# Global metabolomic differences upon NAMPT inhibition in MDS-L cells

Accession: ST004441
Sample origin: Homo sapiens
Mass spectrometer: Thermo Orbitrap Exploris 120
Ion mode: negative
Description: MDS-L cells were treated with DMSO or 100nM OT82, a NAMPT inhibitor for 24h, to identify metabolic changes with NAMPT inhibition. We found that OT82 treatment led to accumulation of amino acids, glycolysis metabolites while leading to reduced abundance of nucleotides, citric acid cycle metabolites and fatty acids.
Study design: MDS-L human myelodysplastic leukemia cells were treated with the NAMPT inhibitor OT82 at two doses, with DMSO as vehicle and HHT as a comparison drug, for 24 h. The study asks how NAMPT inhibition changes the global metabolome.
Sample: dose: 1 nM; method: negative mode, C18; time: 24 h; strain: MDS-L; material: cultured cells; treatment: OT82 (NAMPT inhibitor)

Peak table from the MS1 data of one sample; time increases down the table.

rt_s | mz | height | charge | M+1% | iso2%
44 | 306.955 | 3.6e5 | - | - | -
44 | 322.968 | 2.9e5 | - | - | -
44 | 736.934 | 2.7e5 | - | - | -
44 | 678.892 | 2.5e5 | - | - | -
44 | 296.927 | 2.1e5 | - | - | -
44 | 750.867 | 2.0e5 | - | - | -
44 | 365.964 | 1.9e5 | - | - | -
44 | 816.939 | 1.7e5 | - | - | -
44 | 156.965 | 1.6e5 | - | - | -
44 | 808.908 | 1.5e5 | - | - | -
44 | 544.959 | 1.3e5 | - | - | -
45 | 608.908 | 3.8e5 | - | - | -
45 | 652.851 | 3.8e5 | - | - | -
45 | 748.870 | 3.2e5 | - | - | -
45 | 668.908 | 2.0e5 | - | - | -
45 | 692.908 | 2.0e5 | - | - | -
45 | 604.921 | 1.9e5 | - | - | -
45 | 582.939 | 1.8e5 | - | - | -
45 | 832.870 | 1.8e5 | - | - | -
45 | 564.896 | 1.7e5 | - | - | -
45 | 502.860 | 1.5e5 | - | - | -
45 | 594.892 | 3.9e5 | - | - | -
45 | 666.867 | 3.4e5 | - | - | -
45 | 470.962 | 3.0e5 | - | - | -
45 | 840.901 | 2.5e5 | - | - | -
45 | 854.917 | 2.1e5 | - | - | -
45 | 816.857 | 2.1e5 | - | - | -
45 | 586.860 | 2.0e5 | - | - | -
45 | 448.940 | 1.9e5 | - | - | -
45 | 818.854 | 1.8e5 | - | - | -
45 | 566.981 | 1.5e5 | - | - | -
45 | 584.863 | 2.4e5 | - | - | -
45 | 404.971 | 2.3e5 | - | - | -
45 | 386.943 | 2.3e5 | - | - | -
45 | 744.966 | 1.4e5 | - | - | -
45 | 118.952 | 9.9e4 | - | - | -
46 | 610.970 | 3.4e5 | - | - | -
46 | 758.898 | 3.3e5 | - | - | -
46 | 484.978 | 3.0e5 | - | - | -
46 | 772.914 | 2.6e5 | - | - | -
